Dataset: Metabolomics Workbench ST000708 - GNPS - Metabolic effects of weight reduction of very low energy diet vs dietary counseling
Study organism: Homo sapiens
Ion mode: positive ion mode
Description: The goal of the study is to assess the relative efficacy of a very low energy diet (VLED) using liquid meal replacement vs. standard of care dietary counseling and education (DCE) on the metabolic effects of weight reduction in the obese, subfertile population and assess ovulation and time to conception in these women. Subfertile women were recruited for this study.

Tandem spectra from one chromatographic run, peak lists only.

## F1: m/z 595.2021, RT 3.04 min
strong (>30%): 595.2001
medium (5-30%): 59.0631 542.4706 560.4681 577.4805 578.4806
weak (<5%): 419.3881 535.0900 541.4623 559.4708 578.5056 593.3159

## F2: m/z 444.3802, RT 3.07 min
strong (>30%): 315.1707 324.2227 427.3009 427.3784
medium (5-30%): 59.0609 59.0737 121.0649 185.1172 235.9738 363.3503 381.3749 427.2499

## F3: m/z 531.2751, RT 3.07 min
strong (>30%): 119.0856 531.2735
medium (5-30%): 133.0638 263.1271 397.2009 411.1794
weak (<5%): 235.1486 243.1026 307.1171

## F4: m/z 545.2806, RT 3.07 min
strong (>30%): 228.9988 435.1709 545.2796
medium (5-30%): 183.0434
weak (<5%): 144.9479 379.1108

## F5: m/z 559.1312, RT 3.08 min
strong (>30%): 559.1354
medium (5-30%): 542.1497 557.3474
weak (<5%): 358.0722 375.0974 523.4388

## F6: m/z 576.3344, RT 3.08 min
strong (>30%): 531.2719 576.3268
medium (5-30%): 119.0860 263.1305 397.2004 411.1788 558.4604
weak (<5%): 307.1342

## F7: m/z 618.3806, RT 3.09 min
strong (>30%): 88.1126 618.3763
medium (5-30%): 337.2327 531.2845
weak (<5%): 531.2620

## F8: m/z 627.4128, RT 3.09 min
strong (>30%): 219.1738 627.4117
medium (5-30%): 434.3687 610.3940
weak (<5%): 610.4315

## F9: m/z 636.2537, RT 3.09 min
strong (>30%): 636.2574
medium (5-30%): 100.1127 356.2131 384.9520 525.0051 541.0345 541.0714 601.0512
weak (<5%): 184.0730 601.4873

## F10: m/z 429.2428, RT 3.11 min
strong (>30%): 429.2427
medium (5-30%): 394.3845 412.2193
weak (<5%): 55.0544 83.0873 147.0653 323.1773 341.0575 394.3607

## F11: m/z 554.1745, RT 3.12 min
strong (>30%): 355.0681 371.1014
medium (5-30%): 207.0329 223.0647 266.9991 281.0501 519.1360 537.1446 554.1771
weak (<5%): 297.0841

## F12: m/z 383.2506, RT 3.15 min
strong (>30%): 323.2256 383.2541
